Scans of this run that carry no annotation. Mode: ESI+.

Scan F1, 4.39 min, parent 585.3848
**LARGE [above 40% of base peak]** 184.1471,212.1446
**MEDIUM [10-40%]** 86.0607,102.0218,132.0731,197.1072,213.1481,215.1195,245.1691,341.1961
**SMALL [below 10%]** 185.1506,225.1041,243.1168,342.1996

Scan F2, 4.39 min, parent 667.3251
**LARGE [above 40% of base peak]** 264.0979,292.0942
**MEDIUM [10-40%]** 265.1009,293.0980
**SMALL [below 10%]** 213.0465

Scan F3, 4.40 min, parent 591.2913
**LARGE [above 40% of base peak]** 229.1368,268.0569,335.1395
**MEDIUM [10-40%]** 70.0258,86.0607,105.0006,184.1474,185.1510,212.1447,213.1477,215.1216,230.1399,250.0442,269.0607,335.2106,336.1410
**SMALL [below 10%]** 132.0720,214.1511

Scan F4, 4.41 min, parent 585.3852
**LARGE [above 40% of base peak]** 86.0607,184.1472,212.1448
**MEDIUM [10-40%]** 102.0219,132.0733,197.1073,213.1480,215.1196,245.1688,341.1964
**SMALL [below 10%]** 185.1505,243.1169,342.1996

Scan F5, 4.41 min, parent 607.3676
**LARGE [above 40% of base peak]** 494.2799,607.3668
**MEDIUM [10-40%]** 363.1797,381.1920,495.2826
**SMALL [below 10%]** 86.0606,170.0186,184.1469,212.1442,267.1537,335.1835,336.1852,341.1964,364.1814,369.1604,382.1947,448.2734,605.3204

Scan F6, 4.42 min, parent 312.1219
**LARGE [above 40% of base peak]** 167.0361,185.0485,266.1129
**MEDIUM [10-40%]** 186.0518,213.0461,248.1012
**SMALL [below 10%]** 140.0216,168.0394,181.0535,195.0341,267.1162

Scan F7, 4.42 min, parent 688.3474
**LARGE [above 40% of base peak]** 183.1268,211.1243,335.1396,363.1352
**MEDIUM [10-40%]** 116.0396,229.1366,268.0562,326.1954,336.1428,364.1389,460.1933,579.2761
**SMALL [below 10%]** 70.0264,184.1292,212.1252,250.0417,432.2001,580.2786

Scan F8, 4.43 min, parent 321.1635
**LARGE [above 40% of base peak]** 251.1077,319.1744
**MEDIUM [10-40%]** 130.9725,148.9840,166.9970,228.9570,252.1073,273.0766,287.1505,291.0928,319.1092,319.2100
**SMALL [below 10%]** 150.1103,246.9680,289.1020,312.1561

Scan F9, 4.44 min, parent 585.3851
**LARGE [above 40% of base peak]** 86.0608,184.1471,212.1447
**MEDIUM [10-40%]** 102.0221,132.0731,197.1075,213.1478,215.1195,245.1691,341.1960
**SMALL [below 10%]** 185.1505,216.1225,243.1169,342.1998

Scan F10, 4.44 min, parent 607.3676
**LARGE [above 40% of base peak]** 494.2802,607.3668
**MEDIUM [10-40%]** 335.1841,363.1799,381.1921,495.2828
**SMALL [below 10%]** 86.0605,170.0185,212.1436,267.1544,314.1624,364.1851,382.1944,448.2736,496.2830

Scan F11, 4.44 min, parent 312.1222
**LARGE [above 40% of base peak]** 167.0357,185.0487,266.1134
**MEDIUM [10-40%]** 186.0511,213.0464,248.1025
**SMALL [below 10%]** 140.0216,168.0393,181.0525,195.0341,267.1153

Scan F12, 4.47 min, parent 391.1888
**LARGE [above 40% of base peak]** 374.1825,391.1925
**MEDIUM [10-40%]** 211.0581,335.1246,359.1571,375.1859,389.2110
**SMALL [below 10%]** 120.0503,130.9727,148.9883,154.9913,197.1025,212.0636,227.0520,318.1163,360.1604,361.1616,376.1810

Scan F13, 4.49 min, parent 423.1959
**LARGE [above 40% of base peak]** 280.1300
**MEDIUM [10-40%]** 185.0488,213.0461,281.1336
**SMALL [below 10%]** 167.0358,195.0336,308.1267

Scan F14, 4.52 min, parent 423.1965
**LARGE [above 40% of base peak]** 280.1298
**MEDIUM [10-40%]** 185.0487,213.0458,281.1339
**SMALL [below 10%]** 130.9724,148.9867,167.0358,186.0532,195.0339,214.0495,308.1267

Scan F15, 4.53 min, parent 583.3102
**LARGE [above 40% of base peak]** 116.0396,437.1874
**MEDIUM [10-40%]** 70.0270,183.1268,211.1244,229.1358,326.1950,438.1918,459.2223,487.2152,488.2194,515.2114,516.2139
**SMALL [below 10%]** 117.0429,184.1324,280.1311,324.1209,460.2239

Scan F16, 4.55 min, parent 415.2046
**LARGE [above 40% of base peak]** 119.0552
**MEDIUM [10-40%]** 107.0532,120.0583,135.0527
**SMALL [below 10%]** 91.0195

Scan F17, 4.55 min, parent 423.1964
**LARGE [above 40% of base peak]** 280.1297
**MEDIUM [10-40%]** 185.0490,213.0456,281.1328
**SMALL [below 10%]** 130.9730,148.9853,167.0363,262.1180,308.1287,374.1534

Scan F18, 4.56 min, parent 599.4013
**LARGE [above 40% of base peak]** 86.0608,198.1639,226.1618
**MEDIUM [10-40%]** 102.0219,132.0726,197.1083,199.1652,215.1194,227.1644,245.1680,355.2117
**SMALL [below 10%]** 70.0267,84.0073,216.1226,243.1164,244.1136,280.1295,356.2127

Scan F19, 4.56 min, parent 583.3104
**LARGE [above 40% of base peak]** 437.1876
**MEDIUM [10-40%]** 116.0399,183.1257,211.1236,438.1911,459.2209,487.2156,515.2128
**SMALL [below 10%]** 70.0266,229.1358,326.1969,488.2217,489.1323,516.2121

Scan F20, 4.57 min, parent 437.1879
**LARGE [above 40% of base peak]** 437.1867
**MEDIUM [10-40%]** 397.1727
**SMALL [below 10%]** 303.1094,398.1780,415.1830,416.1926,435.2594

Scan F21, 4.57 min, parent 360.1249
**LARGE [above 40% of base peak]** 167.0360,185.0487,314.1169
**MEDIUM [10-40%]** 186.0512,213.0463
**SMALL [below 10%]** 140.0224,168.0395,195.0343,223.0555,296.1050,315.1192

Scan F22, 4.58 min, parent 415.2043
**LARGE [above 40% of base peak]** 119.0551
**MEDIUM [10-40%]** 120.0584,135.0523
**SMALL [below 10%]** 91.0195,107.0532

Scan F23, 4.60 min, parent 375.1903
**LARGE [above 40% of base peak]** 343.1625,358.1865,375.1897
**MEDIUM [10-40%]** 179.0298,211.0589,319.1238,344.1657,359.1897
**SMALL [below 10%]** 154.9905,195.0619,302.1207,345.1637,360.1862

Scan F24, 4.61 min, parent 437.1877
**LARGE [above 40% of base peak]** 397.1732,437.1870
**MEDIUM [10-40%]** 398.1774,415.1848
**SMALL [below 10%]** 399.1708,416.1855,435.2697

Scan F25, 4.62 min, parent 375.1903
**LARGE [above 40% of base peak]** 343.1624,358.1866,375.1903
**MEDIUM [10-40%]** 211.0591,319.1245,344.1659,359.1904
**SMALL [below 10%]** 154.9906,179.0296,195.0621,302.1209,345.1624,360.1866

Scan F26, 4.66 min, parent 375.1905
**LARGE [above 40% of base peak]** 343.1632,358.1867,375.1901
**MEDIUM [10-40%]** 211.0585,319.1254,344.1664,359.1886
**SMALL [below 10%]** 120.0493,130.9727,148.9857,154.9903,179.0297,195.0618,223.0302,287.0945,302.1244,345.1629,360.1919

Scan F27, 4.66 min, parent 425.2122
**LARGE [above 40% of base peak]** 185.0489,266.1134,280.1301
**MEDIUM [10-40%]** 130.9729,148.9861,167.0357,212.0618,213.0465,267.1172,281.1326
**SMALL [below 10%]** 166.9980,186.0524,195.0338,214.0500,248.1028,262.1182,308.1247

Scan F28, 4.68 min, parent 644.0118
**LARGE [above 40% of base peak]** 641.2952,642.2992
**MEDIUM [10-40%]** 287.1486,644.0104
**SMALL [below 10%]** 181.0737,183.1315,184.1295,229.1383,288.1539,313.2643,438.2513,583.2587

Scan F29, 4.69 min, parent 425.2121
**LARGE [above 40% of base peak]** 266.1129,280.1299
**MEDIUM [10-40%]** 130.9730,148.9857,167.0359,185.0480,212.0615,213.0475,281.1323
**SMALL [below 10%]** 166.9975,186.0524,195.0338,214.0498,248.1005,262.1176,267.1144

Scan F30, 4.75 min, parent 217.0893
**LARGE [above 40% of base peak]** 130.9732,148.9856
**MEDIUM [10-40%]** 92.9851,98.9410,111.9964,166.9987,211.1232
**SMALL [below 10%]** 82.9450,83.9776,97.0652,100.9574,102.9934,112.9591,120.0507,131.9758,181.0283,187.0993,191.0018

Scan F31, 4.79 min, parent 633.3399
**LARGE [above 40% of base peak]** 280.1301,308.1271
**MEDIUM [10-40%]** 183.1269,281.1337,309.1313
**SMALL [below 10%]** 211.1238,229.1343,326.1962

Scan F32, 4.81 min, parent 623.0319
**LARGE [above 40% of base peak]** 540.0039,623.0320
**MEDIUM [10-40%]** 331.9424,351.9524,393.9637,413.9699,415.9661,455.9814,475.9890,477.9854,558.0156
**SMALL [below 10%]** 287.9343,289.9292,290.9146,353.9452,395.9590,457.9786,541.0080

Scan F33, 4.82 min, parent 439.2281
**LARGE [above 40% of base peak]** 280.1299
**MEDIUM [10-40%]** 185.0480,212.0628,213.0471,281.1326
**SMALL [below 10%]** 167.0356,195.0358,262.1181,308.1252,437.1848

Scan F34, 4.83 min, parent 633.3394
**LARGE [above 40% of base peak]** 280.1305,308.1277
**MEDIUM [10-40%]** 183.1271,281.1330,309.1295
**SMALL [below 10%]** 211.1237,213.0496,229.1355,326.1984

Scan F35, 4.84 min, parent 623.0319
**LARGE [above 40% of base peak]** 540.0034,623.0314
**MEDIUM [10-40%]** 331.9431,393.9632,413.9699,415.9667,455.9823,475.9888,477.9845,558.0146
**SMALL [below 10%]** 269.9227,287.9337,289.9298,290.9135,351.9494,395.9594,457.9780,541.0072

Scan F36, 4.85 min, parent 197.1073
**LARGE [above 40% of base peak]** 70.0262,98.0262,124.0827,154.0474,197.1079
**MEDIUM [10-40%]** 72.0425,126.0489,153.0400,169.1114
**SMALL [below 10%]** 99.0304,100.0429,110.0283,125.0450,125.0885,135.0635,141.1103,155.0499,180.0771

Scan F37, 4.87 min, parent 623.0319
**LARGE [above 40% of base peak]** 477.9856,540.0043,623.0319
**MEDIUM [10-40%]** 331.9422,351.9500,393.9625,413.9711,415.9664,455.9832,475.9890,541.0062,558.0148
**SMALL [below 10%]** 269.9215,289.9301,290.9143,353.9459,373.9571,457.9772

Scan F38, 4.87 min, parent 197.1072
**LARGE [above 40% of base peak]** 98.0265,124.0819,154.0477,197.1081
**MEDIUM [10-40%]** 70.0258,100.0420,111.9970,141.1124,153.0398,155.0500,169.1079
**SMALL [below 10%]** 72.0410,92.9859,98.9437,151.0638,153.1115,180.0783,181.0525

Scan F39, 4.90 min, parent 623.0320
**LARGE [above 40% of base peak]** 477.9852,540.0034,623.0323
**MEDIUM [10-40%]** 331.9425,393.9634,413.9692,415.9658,455.9821,475.9900,541.0049,558.0153
**SMALL [below 10%]** 269.9218,289.9303,291.9253,329.9477,351.9510,353.9460,457.9797

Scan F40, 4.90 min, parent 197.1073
**LARGE [above 40% of base peak]** 70.0264,98.0263,154.0473
**MEDIUM [10-40%]** 72.0423,111.9957,124.0823,153.0394,169.1082,197.1065
**SMALL [below 10%]** 83.9792,100.0461,125.0427,126.0488,137.0429,141.1096,148.9863,153.1116,155.0465

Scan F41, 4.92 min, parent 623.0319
**LARGE [above 40% of base peak]** 540.0036,623.0316
**MEDIUM [10-40%]** 331.9427,393.9630,413.9704,415.9652,455.9822,475.9895,477.9843,558.0145
**SMALL [below 10%]** 287.9339,289.9293,290.9148,291.9251,333.9389,351.9500,457.9786,541.0057

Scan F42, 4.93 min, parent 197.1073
**LARGE [above 40% of base peak]** 70.0264,98.0263,124.0832,154.0476,197.1065
**MEDIUM [10-40%]** 72.0428,100.0418,141.1108,155.0489,169.1097
**SMALL [below 10%]** 86.0233,111.9956,125.0871,126.0507,130.9725,137.0452,153.0384,195.0930

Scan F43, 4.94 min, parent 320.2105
**LARGE [above 40% of base peak]** 120.0504
**MEDIUM [10-40%]** 121.0538,166.0619
**SMALL [below 10%]** 103.0222

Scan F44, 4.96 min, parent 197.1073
**LARGE [above 40% of base peak]** 98.0265,124.0829,154.0475
**MEDIUM [10-40%]** 70.0261,72.0432,100.0418,141.1097,153.0407,155.0529,169.1090,197.1084
**SMALL [below 10%]** 111.9981,130.9738,137.0440,180.0791

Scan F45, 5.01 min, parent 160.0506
**LARGE [above 40% of base peak]** 130.0359,132.0519
**MEDIUM [10-40%]** 92.9867,115.0249,131.0424,142.0385,143.0459,160.0504
**SMALL [below 10%]** 83.9802,98.9857,112.9587,117.0260,130.9718,144.0508,158.0304

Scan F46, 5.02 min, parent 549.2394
**LARGE [above 40% of base peak]** 475.1989,547.3584
**MEDIUM [10-40%]** 229.1361,280.1311,419.1711,437.1824,457.1884,476.2050,493.2126,546.3513,547.2139
**SMALL [below 10%]** 130.9728,230.0968,326.1970,401.1655,458.1926,477.1960,494.2153

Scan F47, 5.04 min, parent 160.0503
**LARGE [above 40% of base peak]** 130.0365
**MEDIUM [10-40%]** 92.9863,117.0264,132.0517,143.0448,160.0511
**SMALL [below 10%]** 83.9802,112.9610,115.0224,130.9732,131.0452,144.0496,158.0385

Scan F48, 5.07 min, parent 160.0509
**LARGE [above 40% of base peak]** 130.0362
**MEDIUM [10-40%]** 92.9859,115.0237,117.0268,131.0380,132.0516,143.0453,160.0497
**SMALL [below 10%]** 105.0389,111.9964,112.9615,116.0253,142.0353,148.9859,158.0372

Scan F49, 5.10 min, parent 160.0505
**LARGE [above 40% of base peak]** 130.0360,160.0512
**MEDIUM [10-40%]** 92.9849,115.0240,117.0258,131.0406,132.0529,143.0452
**SMALL [below 10%]** 83.9781,112.9594,116.0282,120.0236,142.0409,158.0299

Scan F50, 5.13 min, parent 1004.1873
**LARGE [above 40% of base peak]** 344.1463
**MEDIUM [10-40%]** 212.0827,327.1212,345.1505
**SMALL [below 10%]** 133.0332,213.0857,229.1344,247.0899,509.1629,608.2346,644.2599,1001.5096

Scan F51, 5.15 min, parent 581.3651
**LARGE [above 40% of base peak]** 581.3638
**MEDIUM [10-40%]** 504.2918
**SMALL [below 10%]** 102.0580,116.0394,130.9732,148.9865,156.0528,167.0009,245.0947,283.2485,284.2548,316.1576,505.2939,558.0073

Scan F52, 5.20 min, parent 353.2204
**LARGE [above 40% of base peak]** 353.2206
**MEDIUM [10-40%]** 183.0759
**SMALL [below 10%]** 130.9710,184.9645,199.0423,211.1154,217.0574,263.1022,320.2435,351.2040

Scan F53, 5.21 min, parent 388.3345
**LARGE [above 40% of base peak]** 132.0735,283.2481
**MEDIUM [10-40%]** 284.2533,388.3335
**SMALL [below 10%]** 88.0385,114.0599,133.0750,150.0854

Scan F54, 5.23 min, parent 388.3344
**LARGE [above 40% of base peak]** 132.0732,283.2479
**MEDIUM [10-40%]** 284.2510,388.3347
**SMALL [below 10%]** 88.0404,114.0619,130.9729,133.0753,150.0860,225.0223,235.2650,269.2292,285.2572

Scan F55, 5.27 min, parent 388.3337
**LARGE [above 40% of base peak]** 132.0733,283.2488
**MEDIUM [10-40%]** 114.0596,284.2531,388.3349
**SMALL [below 10%]** 70.0276,88.0396,110.0385,133.0765,150.0857,167.0002,223.0436,225.0223

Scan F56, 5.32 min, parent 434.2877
**LARGE [above 40% of base peak]** 179.0135
**MEDIUM [10-40%]** 119.9822,121.9993,133.0060,180.0179,196.0422,280.2501,313.2600,326.2576
**SMALL [below 10%]** 88.9692,95.0530,106.9825,129.0663,160.0194,178.0286,181.0132,256.2414,358.2376

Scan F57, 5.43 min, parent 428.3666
**LARGE [above 40% of base peak]** 309.2661
**MEDIUM [10-40%]** 310.2701,339.2096,357.2208,428.3672
**SMALL [below 10%]** 95.0512,311.2753,321.1994,324.3127

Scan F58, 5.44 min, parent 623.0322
**LARGE [above 40% of base peak]** 540.0038,623.0317
**MEDIUM [10-40%]** 331.9430,393.9633,413.9698,415.9664,455.9826,475.9887,477.9845,541.0090,558.0152
**SMALL [below 10%]** 125.9624,289.9299,329.9479,351.9500,353.9486,395.9592,457.9806

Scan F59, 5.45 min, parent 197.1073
**LARGE [above 40% of base peak]** 98.0265,124.0823,154.0472
**MEDIUM [10-40%]** 70.0263,72.0423,100.0404,141.1111,153.0398,169.1085,197.1064
**SMALL [below 10%]** 99.0269,126.0534,137.0420,151.0953,152.0801,155.0512,180.0833

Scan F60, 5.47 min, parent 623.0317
**LARGE [above 40% of base peak]** 540.0030,623.0315
**MEDIUM [10-40%]** 331.9425,393.9630,413.9698,415.9648,455.9819,475.9893,477.9844,558.0142
**SMALL [below 10%]** 287.9335,289.9292,290.9120,351.9492,353.9468,457.9795,478.9833,541.0064

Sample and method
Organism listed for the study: Skin microbe isolates
Mass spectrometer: impact HD
Setting: human skin isolate
Material: culture extract of skin isolate
Medium: TSB
Extract: SPE HLB, 100% MeOH elution
Dataset: Human Skin Microbiome Isolates
Keywords: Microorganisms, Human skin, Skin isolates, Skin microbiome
